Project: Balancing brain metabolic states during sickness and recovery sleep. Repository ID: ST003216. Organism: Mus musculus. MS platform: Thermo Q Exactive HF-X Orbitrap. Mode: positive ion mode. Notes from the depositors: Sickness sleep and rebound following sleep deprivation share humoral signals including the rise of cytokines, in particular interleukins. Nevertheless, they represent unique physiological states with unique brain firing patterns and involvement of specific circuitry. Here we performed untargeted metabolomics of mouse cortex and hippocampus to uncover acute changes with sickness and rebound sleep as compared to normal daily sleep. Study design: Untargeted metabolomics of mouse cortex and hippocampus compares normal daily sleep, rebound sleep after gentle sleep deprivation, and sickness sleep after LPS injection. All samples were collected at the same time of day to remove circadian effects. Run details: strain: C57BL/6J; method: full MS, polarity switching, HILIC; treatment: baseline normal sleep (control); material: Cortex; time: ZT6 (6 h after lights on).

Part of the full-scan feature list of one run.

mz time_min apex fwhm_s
176.9674 16.52 3.3e5 7
430.8441 16.52 3.0e5 15
130.0498 16.54 2.5e6 7
450.8282 16.54 1.4e6 10
176.9732 16.54 1.0e6 6
604.8101 16.54 9.5e5 12
626.7919 16.56 8.7e5 11
472.8102 16.56 4.5e5 10
144.9274 16.56 4.1e5 14
176.9895 16.56 3.8e5 15
780.7736 16.56 3.6e5 14
802.7566 16.56 2.9e5 15
236.9088 16.58 3.2e6 18
412.8724 16.58 2.2e6 24
258.8907 16.58 5.9e5 15
176.9664 16.58 4.5e5 16
212.0888 16.58 3.7e5 17
648.7741 16.58 3.3e5 10
588.8361 16.60 1.4e6 26
434.8544 16.60 7.2e5 16
390.8904 16.62 2.7e6 38
566.8542 16.62 1.1e6 46
216.9251 16.62 7.4e5 46
610.8181 16.62 5.4e5 17
786.7827 16.62 3.0e5 12
135.1015 16.65 2.7e6 16
396.8985 16.65 1.0e6 47
220.9349 16.65 1.0e6 38
572.8622 16.65 8.2e5 53
742.8179 16.65 7.7e5 54
176.9665 16.65 6.4e5 15
764.8006 16.65 5.6e5 27
130.0498 16.67 2.7e6 15
158.9606 16.71 1.9e6 16
135.1015 16.75 2.7e6 6
194.0008 16.75 4.4e5 6
748.8272 16.75 4.1e5 43
176.9899 16.77 4.8e5 45
212.1008 16.77 4.2e5 56
104.0705 16.80 4.4e6 28
122.0811 16.80 2.6e6 34
114.0662 16.82 4.7e6 43
217.1068 16.82 2.7e6 206
124.0968 16.82 2.6e6 109
98.9841 16.82 1.3e6 40
176.9668 16.82 7.1e5 20
212.0890 16.82 3.9e5 35
119.0855 16.82 3.5e5 91
212.0693 16.82 3.2e5 32
147.0763 16.82 3.1e5 125
902.8095 16.88 3.1e5 113
130.0498 16.90 2.6e6 11
104.0705 16.94 4.2e6 7
574.8257 16.94 3.6e5 158
171.1127 16.99 2.8e6 18
130.0498 17.05 2.5e6 10
374.9165 17.07 4.3e6 148
550.8803 17.09 2.9e6 129
726.8453 17.09 8.6e5 127
114.0661 17.14 4.1e6 18
118.0861 17.16 6.3e6 29
104.0705 17.16 4.4e6 14
194.0844 17.16 4.3e6 47
217.9976 17.16 3.8e6 62
132.1018 17.16 2.3e6 71
176.9664 17.16 5.5e5 10
212.0893 17.16 3.8e5 16
280.9933 17.18 7.0e5 160
308.0906 17.22 8.1e5 148
104.0705 17.24 4.9e6 10
135.1015 17.24 2.9e6 33
124.0968 17.24 2.4e6 19
88.0757 17.26 6.2e6 8
173.0808 17.27 8.4e5 114
212.0896 17.27 3.7e5 6
176.9532 17.29 4.3e5 21
212.0997 17.33 3.0e5 21
176.9670 17.35 5.7e5 16
212.0891 17.37 3.6e5 20
122.0810 17.39 2.3e6 10
124.0967 17.39 2.3e6 17
98.9841 17.42 9.9e5 24
176.9882 17.42 3.6e5 6
194.0015 17.42 3.4e5 18
176.9766 17.44 4.9e5 9
114.0661 17.46 3.6e6 10
176.9665 17.46 6.9e5 15
118.0861 17.54 5.8e6 8
104.0705 17.54 4.3e6 21
171.1127 17.54 2.4e6 10
352.9220 17.59 3.2e5 35
91.0541 17.63 8.1e5 77
176.9523 17.63 5.4e5 30
114.0661 17.65 3.8e6 34
177.9744 17.65 9.0e5 152
217.9975 17.67 3.8e6 91
124.0967 17.69 2.0e6 5
130.0498 17.71 2.8e6 35
86.0599 17.71 1.3e6 70
194.0844 17.73 4.4e6 30
